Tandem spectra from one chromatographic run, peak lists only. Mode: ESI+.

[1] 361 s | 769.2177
108.0823[924]; 115.0700[667]; 117.0875[828]; 137.1037[1000]; 157.1186[866];
166.1278[855]; 175.1297[937]; 186.1198[419]; 195.1475[756]; 195.8029[594];
215.1483[546]; 233.1753[619]; 291.2191[421]; 365.1336[909]

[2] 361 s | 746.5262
81.0253[189]; 117.0875[586]; 175.1314[288]; 186.1221[388]; 215.1431[366];
233.1744[220]; 244.1673[310]; 273.1880[196]; 302.2084[326]; 505.3395[190];
621.4148[230]; 743.5585[503]; 744.5588[344]; 744.8448[1000]

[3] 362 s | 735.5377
108.0823[198]; 115.0730[198]; 117.0880[783]; 137.1038[285]; 157.1205[213];
166.1259[238]; 175.1303[690]; 204.1524[254]; 233.1770[564]; 262.1951[297];
337.1061[424]; 409.2686[181]; 554.8748[234]; 733.5430[1000]

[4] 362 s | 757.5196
99.0787[54]; 108.0828[70]; 117.0871[237]; 137.1066[74]; 157.1186[54];
166.1248[77]; 173.1148[51]; 175.1313[182]; 291.2129[81]; 754.5433[53];
754.5811[51]; 755.0419[51]; 755.5610[351]; 757.5163[1000]

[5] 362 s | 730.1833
115.0702[322]; 117.0865[784]; 137.1033[275]; 157.1227[252]; 166.1260[611];
175.1307[655]; 195.1464[282]; 215.1445[269]; 217.1027[268]; 233.1764[452];
727.5255[380]; 727.5683[486]; 728.5004[1000]; 728.5760[334]

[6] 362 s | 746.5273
99.0773[246]; 101.0930[175]; 117.0875[345]; 175.1311[417]; 186.1230[632];
215.1442[420]; 233.1749[408]; 244.1644[340]; 273.1877[314]; 302.2070[272];
331.2269[282]; 389.2502[201]; 447.2912[177]; 744.8427[1000]

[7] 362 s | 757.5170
108.0817[37]; 115.0724[33]; 117.0874[87]; 166.1232[27]; 175.1310[76];
186.1197[32]; 215.1473[22]; 233.1710[50]; 291.2161[26]; 457.3164[28];
754.5520[31]; 755.0502[34]; 755.5541[107]; 757.5181[1000]

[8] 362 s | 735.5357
87.0394[317]; 99.0770[293]; 108.0810[473]; 115.0726[329]; 117.0874[762];
137.1041[373]; 157.1189[376]; 166.1265[387]; 175.1321[1000]; 204.1514[728];
233.1738[785]; 262.1942[350]; 291.2171[336]; 349.2592[246]

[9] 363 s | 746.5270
117.0866[701]; 157.1035[363]; 175.1311[539]; 186.1231[980]; 215.1441[930];
233.1743[399]; 244.1642[644]; 273.1858[656]; 302.2083[395]; 302.7103[277];
389.2520[376]; 447.2938[328]; 505.3359[422]; 744.8445[1000]

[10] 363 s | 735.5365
87.0383[240]; 99.0761[216]; 108.0809[569]; 115.0713[332]; 117.0869[684];
137.1039[492]; 157.1192[230]; 166.1257[219]; 175.1318[1000]; 204.1538[410];
233.1753[784]; 262.1939[256]; 291.2172[357]; 438.2829[174]

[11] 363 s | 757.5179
117.0871[51]; 137.1039[21]; 157.1030[12]; 166.1247[15]; 175.1311[60];
215.1455[15]; 233.1725[31]; 244.1684[20]; 291.2163[13]; 302.2090[17];
754.5342[17]; 755.0421[43]; 755.5543[69]; 757.5165[1000]

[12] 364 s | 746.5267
99.0762[318]; 117.0862[699]; 175.1308[338]; 186.1221[1000]; 215.1442[824];
233.1745[404]; 244.1651[688]; 273.1870[742]; 302.2079[350]; 389.2508[301];
447.2910[375]; 505.3360[372]; 621.4207[296]; 744.8426[677]

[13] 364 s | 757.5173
117.0867[28]; 157.1208[16]; 175.1331[41]; 186.1229[20]; 233.1730[28];
273.1890[13]; 331.2236[11]; 389.2523[15]; 457.3136[11]; 505.3346[11];
754.5346[14]; 755.0430[21]; 755.5451[57]; 757.5175[1000]

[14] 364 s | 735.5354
99.0759[171]; 101.0915[204]; 108.0820[433]; 115.0708[244]; 117.0878[776];
137.1040[478]; 157.1213[236]; 166.1266[369]; 175.1306[1000]; 195.1467[191];
204.1534[509]; 233.1753[687]; 262.1943[261]; 291.2164[295]

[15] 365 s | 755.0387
117.0880[729]; 157.1029[354]; 175.1325[429]; 186.1227[649]; 215.1502[492];
273.1860[712]; 302.7108[346]; 331.2265[362]; 389.2600[327]; 447.2986[323];
621.4290[331]; 751.5189[421]; 753.5000[476]; 755.0400[1000]

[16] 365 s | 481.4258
83.0815[227]; 97.0961[122]; 109.0930[113]; 127.0729[127]; 161.1338[130];
179.1453[125]; 193.1626[156]; 213.1475[108]; 297.2418[116]; 383.3299[663];
384.3340[252]; 478.3856[153]; 479.3648[105]; 481.4226[1000]

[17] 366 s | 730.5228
99.0764[277]; 108.0819[752]; 115.0715[257]; 117.0881[820]; 137.1047[580];
157.1168[232]; 166.1252[375]; 175.1322[1000]; 195.1488[236]; 204.1512[308];
233.1734[644]; 291.2178[353]; 727.5676[538]; 728.5648[249]

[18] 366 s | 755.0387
175.1303[485]; 186.1232[485]; 244.1620[364]; 313.1974[359]; 337.1050[452];
360.2499[335]; 505.3338[311]; 679.4605[383]; 746.5215[340]; 751.5277[476];
751.5780[335]; 752.5406[621]; 753.4811[1000]; 755.0345[485]

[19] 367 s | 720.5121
87.0397[328]; 99.0756[295]; 108.0817[348]; 115.0724[307]; 117.0874[1000];
137.1048[222]; 157.1193[193]; 159.1369[139]; 166.1257[315]; 175.1312[760];
224.1768[106]; 233.1729[353]; 291.2195[245]; 717.5361[123]

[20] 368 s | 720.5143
87.0397[303]; 99.0770[278]; 108.0818[323]; 115.0711[338]; 117.0874[1000];
137.1046[210]; 157.1204[248]; 166.1258[243]; 175.1305[810]; 204.1522[209];
233.1741[281]; 291.2153[184]; 717.4933[178]; 718.5529[171]

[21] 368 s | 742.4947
99.0764[132]; 101.0916[116]; 117.0883[171]; 175.1313[125]; 186.1236[219];
244.1669[138]; 389.2518[135]; 429.3795[137]; 447.2914[120]; 563.3743[149];
739.5665[339]; 740.5274[123]; 740.5775[234]; 742.4906[1000]

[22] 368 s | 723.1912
87.0389[425]; 99.0784[393]; 108.0820[532]; 115.0707[449]; 117.0872[996];
137.1038[540]; 157.1178[177]; 159.1358[205]; 166.1276[370]; 175.1314[1000];
204.1542[232]; 233.1752[670]; 349.2591[207]; 721.5140[478]

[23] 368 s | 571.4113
79.0590[65]; 108.0824[99]; 115.1073[104]; 117.0905[112]; 173.1524[280];
175.1293[57]; 185.1306[99]; 214.1515[142]; 231.1955[145]; 261.1069[72];
317.1724[218]; 381.3538[62]; 569.3679[67]; 569.4391[1000]

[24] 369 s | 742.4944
99.0766[105]; 115.0708[86]; 117.0881[124]; 175.1337[86]; 215.1462[108];
235.1608[74]; 244.1652[108]; 273.1871[86]; 505.3320[76]; 739.5586[494];
740.0112[92]; 740.5178[114]; 740.5767[339]; 742.4964[1000]

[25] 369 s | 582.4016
214.1623[25]; 243.2067[26]; 261.2449[38]; 265.1423[33]; 340.2653[24];
544.5114[25]; 561.5060[61]; 562.5109[31]; 579.3570[30]; 579.4194[34];
579.5037[71]; 580.4272[44]; 580.4965[46]; 582.4041[1000]

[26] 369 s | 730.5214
87.0395[421]; 99.0767[365]; 108.0812[847]; 115.0728[320]; 117.0869[1000];
137.1037[763]; 175.1312[866]; 200.1213[419]; 215.1481[558]; 233.1742[375];
291.2175[323]; 505.3331[358]; 727.5657[544]; 728.5681[322]

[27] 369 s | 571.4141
81.0262[130]; 95.0817[114]; 108.0836[140]; 115.0738[112]; 115.1095[288];
117.0874[170]; 173.1534[232]; 175.1296[255]; 185.1297[124]; 261.1098[138];
291.2131[92]; 317.1734[348]; 337.1063[124]; 569.4371[1000]

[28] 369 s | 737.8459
99.0760[714]; 108.0824[744]; 117.0863[591]; 157.1202[539]; 175.1332[906];
233.1737[1000]; 267.1788[659]; 291.2194[568]; 325.2156[539]; 409.2674[549];
438.2861[588]; 467.3104[737]; 496.3254[542]; 505.3341[542]

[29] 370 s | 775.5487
99.0767[487]; 117.0875[676]; 175.1316[602]; 186.1221[825]; 215.1432[710];
233.1716[493]; 244.1657[1000]; 273.1887[733]; 331.2224[499]; 447.2946[653];
467.8071[719]; 496.3334[696]; 771.6000[719]; 772.5952[519]

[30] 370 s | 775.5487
99.0766[498]; 101.0910[601]; 117.0880[983]; 175.1279[526]; 186.1228[959];
215.1437[1000]; 233.1727[513]; 244.1655[845]; 267.1805[465]; 273.1837[478];
389.2519[563]; 438.2871[483]; 467.3084[513]; 679.4576[455]

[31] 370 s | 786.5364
117.0850[69]; 186.1231[50]; 215.1465[47]; 233.1758[48]; 302.2122[41];
365.1393[108]; 366.1426[59]; 782.5549[38]; 783.5379[475]; 783.8736[710];
784.2064[504]; 784.5441[306]; 784.8716[110]; 786.5358[1000]

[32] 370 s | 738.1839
87.0386[452]; 115.0722[433]; 117.0864[804]; 175.1337[427]; 233.1712[435];
273.1849[455]; 380.2486[623]; 389.2546[595]; 409.2667[1000]; 438.2898[537];
467.3055[595]; 467.8063[444]; 554.3669[424]; 735.5297[523]

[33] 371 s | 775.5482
99.0759[341]; 117.0873[612]; 175.1301[736]; 186.1227[935]; 215.1452[738];
244.1655[1000]; 273.1873[792]; 302.2063[515]; 331.2284[398]; 389.2537[371];
505.3345[387]; 563.3757[314]; 621.4167[345]; 679.4530[374]

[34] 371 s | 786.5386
108.0832[21]; 115.0717[28]; 117.0862[21]; 175.1333[21]; 365.1371[41];
505.3315[21]; 783.5380[281]; 783.5909[97]; 783.8735[339]; 784.0675[47];
784.2069[230]; 784.5491[117]; 784.8752[60]; 786.5387[1000]

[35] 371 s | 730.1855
87.0392[317]; 99.0752[323]; 108.0828[421]; 115.0733[353]; 117.0878[1000];
137.1033[731]; 166.1241[534]; 175.1314[527]; 186.1223[403]; 195.1479[323];
215.1469[380]; 233.1783[347]; 244.1654[315]; 727.5720[954]

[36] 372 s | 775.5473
99.0767[394]; 117.0877[726]; 175.1328[533]; 186.1222[903]; 215.1440[946];
233.1739[419]; 244.1654[1000]; 273.1859[728]; 302.2095[482]; 389.2544[417];
447.2952[361]; 505.3361[370]; 563.3749[385]; 621.4180[352]

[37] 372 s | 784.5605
117.0874[816]; 157.0998[491]; 157.1222[521]; 166.1246[487]; 175.1313[1000];
186.1219[757]; 233.1753[726]; 244.1681[449]; 302.2029[427]; 365.1389[959];
389.2513[498]; 737.5010[427]; 781.5930[543]; 782.5717[584]

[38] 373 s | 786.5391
117.0888[12]; 157.1204[13]; 186.1243[21]; 365.1376[13]; 447.2924[13];
621.4210[13]; 783.5380[102]; 783.5908[40]; 783.8732[107]; 784.0562[40];
784.2046[110]; 784.5481[59]; 784.8792[19]; 786.5387[1000]

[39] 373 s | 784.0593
99.0778[318]; 108.0819[353]; 117.0879[534]; 157.1239[345]; 175.1294[550];
215.1452[379]; 233.1717[474]; 244.1650[342]; 447.2932[384]; 505.3341[358];
563.3807[350]; 781.5814[468]; 782.2130[381]; 784.0574[1000]

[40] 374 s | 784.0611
87.0407[478]; 115.0715[537]; 117.0851[545]; 157.1205[664]; 175.1262[534];
186.1216[474]; 215.1421[687]; 233.1753[601]; 365.1315[575]; 621.4153[437];
679.4543[545]; 780.5542[463]; 781.5923[429]; 784.0650[1000]

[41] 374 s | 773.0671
117.0877[698]; 175.1311[730]; 186.1224[1000]; 215.1447[893]; 233.1761[358];
244.1655[747]; 273.1866[621]; 302.2086[363]; 389.2539[398]; 447.2928[502];
505.3341[340]; 563.3776[344]; 621.4208[363]; 771.5169[875]

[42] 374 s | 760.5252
87.0399[162]; 99.0768[253]; 101.0908[183]; 108.0819[397]; 115.0720[374];
117.0879[546]; 137.1046[318]; 157.1197[241]; 166.1264[311]; 175.1311[1000];
204.1524[339]; 233.1743[951]; 262.1960[278]; 291.2159[266]

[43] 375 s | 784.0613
99.0771[319]; 117.0866[569]; 157.1192[459]; 175.1300[592]; 186.1217[464];
233.1744[550]; 273.1865[385]; 389.2474[342]; 447.2966[501]; 505.3358[447];
781.5885[402]; 782.2123[362]; 782.5563[416]; 784.0581[1000]

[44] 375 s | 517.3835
81.0267[73]; 108.0793[101]; 123.0739[61]; 137.1100[87]; 175.1282[84];
233.1135[587]; 234.1180[181]; 235.1494[59]; 265.0425[54]; 347.1691[56];
459.3009[87]; 514.4880[66]; 515.3769[160]; 517.3859[1000]

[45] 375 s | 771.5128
115.0714[395]; 117.0867[849]; 175.1317[504]; 186.1216[621]; 215.1439[495];
233.1741[556]; 244.1641[486]; 273.1867[475]; 447.2951[617]; 505.3339[397];
563.3748[416]; 621.4194[459]; 679.4586[370]; 771.5160[1000]

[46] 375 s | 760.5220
87.0405[232]; 99.0761[229]; 101.0925[269]; 108.0821[564]; 115.0721[243];
117.0872[1000]; 137.1036[473]; 157.1192[247]; 166.1259[451]; 175.1318[925];
204.1522[363]; 233.1741[861]; 262.1938[333]; 291.2181[326]

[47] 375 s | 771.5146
117.0880[621]; 157.1189[334]; 175.1309[437]; 186.1219[634]; 215.1439[487];
233.1730[334]; 244.1656[506]; 273.1864[364]; 389.2522[355]; 447.2896[356];
505.3347[345]; 563.3747[305]; 621.4170[408]; 771.5132[1000]

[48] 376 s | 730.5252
99.0757[335]; 108.0829[668]; 115.0724[384]; 117.0876[797]; 137.1046[629];
157.1208[300]; 166.1263[351]; 175.1326[879]; 186.1231[369]; 195.1473[374];
215.1464[576]; 233.1740[1000]; 302.2088[367]; 447.2922[339]

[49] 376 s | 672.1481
87.0373[313]; 108.0820[1000]; 117.0871[821]; 137.1059[674]; 157.1196[399];
166.1259[409]; 175.1317[599]; 214.1363[172]; 215.1500[386]; 233.1719[351];
244.1651[280]; 389.2423[197]; 621.4201[212]; 669.4572[217]

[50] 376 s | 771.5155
99.0766[207]; 117.0878[487]; 166.1261[207]; 175.1308[462]; 186.1231[407];
215.1454[414]; 233.1750[307]; 244.1641[347]; 273.1860[287]; 302.2095[227];
389.2512[223]; 505.3369[248]; 563.3788[200]; 771.5147[1000]

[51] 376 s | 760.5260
87.0393[356]; 99.0761[259]; 101.0920[300]; 108.0819[461]; 115.0715[321];
117.0881[890]; 137.1043[430]; 166.1273[371]; 175.1317[1000]; 195.1481[200];
204.1525[301]; 233.1744[783]; 262.1941[249]; 291.2169[368]

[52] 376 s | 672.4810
108.0820[1000]; 115.0700[466]; 137.1041[415]; 157.1204[476]; 166.1286[497];
175.1317[418]; 186.1202[388]; 195.1489[316]; 195.8045[316]; 206.1395[367];
215.1492[357]; 233.1750[391]; 425.3784[367]; 669.5263[377]

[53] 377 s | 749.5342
87.0399[394]; 99.0752[291]; 108.0829[334]; 115.0726[227]; 117.0872[499];
137.1051[441]; 175.1320[377]; 195.1468[239]; 233.1765[494]; 262.1967[239];
745.5057[831]; 745.8509[1000]; 746.1768[329]; 746.5211[444]

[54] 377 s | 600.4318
81.0257[246]; 115.1082[625]; 117.0871[336]; 173.1508[870]; 174.1570[229];
185.1322[398]; 214.1539[1000]; 231.1932[508]; 233.1763[240]; 243.1767[328];
365.1337[302]; 396.3724[218]; 413.3801[404]; 597.4768[251]

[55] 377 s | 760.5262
87.0396[458]; 99.0762[303]; 108.0819[456]; 115.0706[335]; 117.0884[1000];
137.1035[514]; 157.1197[329]; 166.1247[363]; 175.1315[861]; 200.1211[265];
204.1543[436]; 233.1740[692]; 291.2170[317]; 407.3008[236]

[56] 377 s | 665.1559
87.0380[159]; 99.0771[251]; 108.0814[729]; 115.0726[221]; 117.0875[719];
157.1220[165]; 166.1259[215]; 173.1151[236]; 175.1308[805]; 233.1745[361];
365.1320[206]; 662.4655[249]; 663.4659[1000]; 663.5161[693]

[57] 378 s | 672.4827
108.0813[1000]; 115.0717[556]; 117.0887[692]; 137.1047[758]; 157.1201[437];
166.1254[881]; 175.1326[717]; 195.1476[581]; 215.1462[394]; 233.1722[742];
244.1684[356]; 291.2151[359]; 447.2897[409]; 669.5285[487]

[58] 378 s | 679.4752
157.1193[64]; 175.1355[68]; 186.1221[87]; 215.1631[49]; 247.8283[83];
267.1779[83]; 273.1892[46]; 337.1053[433]; 338.1112[50]; 365.1366[1000];
366.1367[175]; 380.2462[47]; 603.4379[89]; 677.4720[54]

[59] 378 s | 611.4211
79.0496[39]; 185.1348[34]; 205.1793[39]; 217.2184[42]; 225.1404[33];
267.1567[65]; 325.2920[34]; 423.3640[89]; 424.3753[52]; 608.4432[39];
608.5251[42]; 608.9242[40]; 609.4689[103]; 611.4244[1000]

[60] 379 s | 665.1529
99.0764[374]; 108.0820[673]; 115.0717[394]; 117.0871[1000]; 137.1038[606];
157.1190[452]; 166.1269[442]; 175.1297[995]; 195.1466[294]; 233.1733[801];
495.2619[327]; 551.3336[215]; 663.4592[801]; 663.5159[598]

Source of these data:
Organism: Homo sapiens
Instrument: maXis
Clinical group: healthy
Material: skin
Project: DrugMetabolism
